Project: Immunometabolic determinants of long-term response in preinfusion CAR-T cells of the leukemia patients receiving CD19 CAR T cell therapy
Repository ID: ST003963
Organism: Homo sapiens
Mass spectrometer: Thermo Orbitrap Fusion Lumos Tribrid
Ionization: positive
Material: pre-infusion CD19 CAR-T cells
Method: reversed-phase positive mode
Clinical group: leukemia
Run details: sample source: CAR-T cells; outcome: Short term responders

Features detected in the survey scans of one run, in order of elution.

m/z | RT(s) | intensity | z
1224.6674 | 315 | 5.1e5 | -
769.5168 | 315 | 4.3e5 | -
769.6079 | 315 | 4.1e5 | -
846.3673 | 315 | 3.7e5 | -
939.7386 | 315 | 3.4e5 | 3
650.9753 | 315 | 3.1e5 | -
1057.0735 | 315 | 2.5e5 | -
651.1302 | 315 | 2.3e5 | -
856.9707 | 315 | 2.2e5 | -
664.5414 | 315 | 2.2e5 | -
861.4726 | 315 | 1.9e5 | -
1223.9533 | 315 | 1.9e5 | -
650.8984 | 315 | 1.8e5 | -
718.0631 | 315 | 1.7e5 | -
779.2458 | 316 | 1.1e6 | 1
845.8659 | 316 | 8.7e5 | -
659.9801 | 316 | 7.2e5 | -
704.9729 | 316 | 5.7e5 | 3
1224.2383 | 316 | 5.0e5 | -
651.0534 | 316 | 3.8e5 | -
705.4744 | 316 | 3.6e5 | -
1224.0946 | 316 | 3.0e5 | 1
705.5575 | 316 | 2.8e5 | -
780.1568 | 316 | 2.7e5 | -
910.1646 | 316 | 2.5e5 | -
744.4987 | 316 | 2.5e5 | -
940.1848 | 316 | 2.5e5 | -
939.5166 | 316 | 1.8e5 | -
608.3858 | 316 | 5.2e5 | 1
857.9714 | 316 | 4.2e5 | -
124.0869 | 316 | 2.4e5 | -
953.2995 | 316 | 2.0e5 | -
1208.2326 | 316 | 1.8e5 | -
390.0716 | 317 | 2.0e5 | -
169.0858 | 317 | 6.4e5 | -
232.1909 | 317 | 5.2e5 | -
991.4995 | 318 | 3.0e5 | -
1132.8553 | 318 | 2.8e5 | -
1132.4961 | 318 | 1.7e5 | -
991.2498 | 318 | 5.6e5 | -
932.9412 | 318 | 3.5e5 | -
881.2240 | 318 | 2.5e5 | -
1057.2656 | 318 | 2.4e5 | -
1057.5307 | 318 | 2.3e5 | -
881.2776 | 318 | 2.0e5 | -
881.1108 | 318 | 1.7e5 | -
592.3180 | 318 | 1.7e5 | -
1057.2017 | 319 | 4.4e5 | -
881.3338 | 319 | 3.8e5 | -
933.0587 | 319 | 3.7e5 | -
933.0003 | 319 | 3.2e5 | -
1132.6393 | 319 | 3.2e5 | -
991.0619 | 319 | 3.0e5 | -
991.4380 | 319 | 3.0e5 | -
991.1242 | 319 | 2.8e5 | -
932.8826 | 319 | 2.7e5 | -
264.1595 | 319 | 2.5e5 | -
1219.8427 | 319 | 2.4e5 | -
1062.3354 | 319 | 2.1e5 | -
881.1675 | 319 | 1.7e5 | -
991.1868 | 320 | 4.1e5 | -
1132.7837 | 320 | 3.8e5 | -
933.1773 | 320 | 3.4e5 | -
1057.1323 | 320 | 3.3e5 | -
932.7637 | 320 | 3.3e5 | -
1057.3992 | 320 | 3.2e5 | -
1132.7129 | 320 | 2.9e5 | -
991.3767 | 320 | 2.6e5 | -
1321.4922 | 320 | 2.5e5 | -
1056.9973 | 320 | 2.3e5 | 3
1219.7666 | 320 | 1.9e5 | -
991.5622 | 320 | 1.7e5 | -
218.2115 | 320 | 1.0e6 | 1
652.4114 | 320 | 3.9e5 | 1
991.3114 | 320 | 2.2e5 | -
1219.9200 | 320 | 1.7e5 | -
1219.6877 | 320 | 1.7e5 | -
284.2068 | 321 | 7.6e5 | -
990.9976 | 321 | 2.2e5 | -
1132.5671 | 321 | 2.1e5 | -
198.1277 | 323 | 2.8e5 | -
696.4376 | 324 | 2.5e5 | -
123.0552 | 326 | 1.4e6 | -
436.1750 | 327 | 3.1e5 | -
815.5124 | 329 | 2.4e5 | -
897.1626 | 329 | 1.7e5 | -
896.8629 | 330 | 2.9e5 | -
996.4033 | 330 | 2.3e5 | -
896.9631 | 330 | 2.2e5 | -
897.2629 | 330 | 1.7e5 | -
124.0869 | 330 | 2.9e5 | -
815.4214 | 330 | 2.7e5 | -
815.6036 | 330 | 2.4e5 | -
815.6953 | 330 | 1.9e5 | -
271.1154 | 330 | 1.9e5 | -
996.2915 | 331 | 1.8e5 | 3
218.2115 | 333 | 3.4e5 | -
1086.5299 | 335 | 2.0e5 | -
209.1002 | 335 | 1.3e6 | 1
167.0895 | 335 | 7.6e5 | 1
